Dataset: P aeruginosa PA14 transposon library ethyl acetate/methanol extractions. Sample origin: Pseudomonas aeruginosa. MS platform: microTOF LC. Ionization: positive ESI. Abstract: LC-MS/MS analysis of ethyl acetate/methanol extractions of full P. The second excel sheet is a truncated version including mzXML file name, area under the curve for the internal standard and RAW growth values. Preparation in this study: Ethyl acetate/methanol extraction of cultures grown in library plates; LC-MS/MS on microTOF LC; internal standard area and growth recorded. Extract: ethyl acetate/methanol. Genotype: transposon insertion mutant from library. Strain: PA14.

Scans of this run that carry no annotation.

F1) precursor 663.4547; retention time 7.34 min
495.267 100, 439.202 87, 551.327 65, 383.139 35, 496.267 27, 607.388 26, 552.334 17, 440.206 16, 608.386 16, 327.077 10, 384.146 9, 609.396 7, 663.450 7, 497.262 6, 553.333 6, 150.120 5, 538.396 4, 326.121 4

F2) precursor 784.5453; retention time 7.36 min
122.096 100, 123.094 17, 118.084 13, 495.265 8, 607.392 6, 246.043 6, 439.208 6, 125.091 6, 107.071 5, 496.267 4

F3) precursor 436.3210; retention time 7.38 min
436.320 100, 380.283 14, 381.270 9, 337.195 9, 433.290 8, 410.343 7, 433.197 6, 362.234 6, 420.271 5

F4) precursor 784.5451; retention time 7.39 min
122.097 100, 123.094 17, 124.086 14, 118.084 8, 495.268 7, 181.084 5, 607.411 4, 664.448 3, 551.350 3, 439.230 3

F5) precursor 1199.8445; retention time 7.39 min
537.395 100, 538.397 26, 685.436 15, 539.390 7, 686.433 5, 540.395 1

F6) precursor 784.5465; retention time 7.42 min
122.095 100, 123.093 15, 607.380 11, 495.258 6, 608.389 5, 384.212 4, 440.229 4, 129.992 4, 496.280 4, 551.339 4, 439.187 3, 552.342 3

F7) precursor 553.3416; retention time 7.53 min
497.275 100, 550.625 85, 551.629 70, 498.285 37, 298.351 21, 260.165 19, 441.215 18, 211.144 13, 409.286 10, 299.354 10, 550.291 9, 313.177 9, 533.410 9, 240.110 8, 262.135 8, 493.439 8, 286.205 8, 499.276 8

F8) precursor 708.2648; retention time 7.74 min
667.238 100, 669.233 48, 668.236 48, 670.234 21, 651.202 18, 383.076 11, 433.122 10, 653.206 9, 333.055 8, 299.024 8, 667.734 6, 652.204 6, 685.241 6, 317.036 6, 385.084 5, 611.167 4, 687.252 4, 300.027 4

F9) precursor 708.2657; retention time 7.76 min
667.238 100, 669.233 41, 668.242 35, 670.235 17, 651.205 15, 333.054 15, 383.083 11, 433.117 11, 653.204 8, 685.249 7, 415.109 7, 652.211 6, 667.743 6, 319.028 6, 318.037 5, 686.241 5, 595.152 5, 317.048 5

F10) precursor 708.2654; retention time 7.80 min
667.234 100, 668.234 44, 669.234 33, 333.069 14, 435.109 9, 651.185 9, 92.985 9, 321.293 8, 590.289 8, 657.598 8, 115.077 7, 653.202 7, 401.099 7, 664.333 7, 556.094 7, 670.224 7, 433.112 7, 261.170 7

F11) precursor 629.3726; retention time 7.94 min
629.365 100, 158.962 17, 496.257 8, 357.143 7, 627.336 7, 627.536 5

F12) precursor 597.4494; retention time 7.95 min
597.443 100, 108.082 8, 532.802 8, 314.213 7, 159.066 6, 286.180 6, 595.338 4
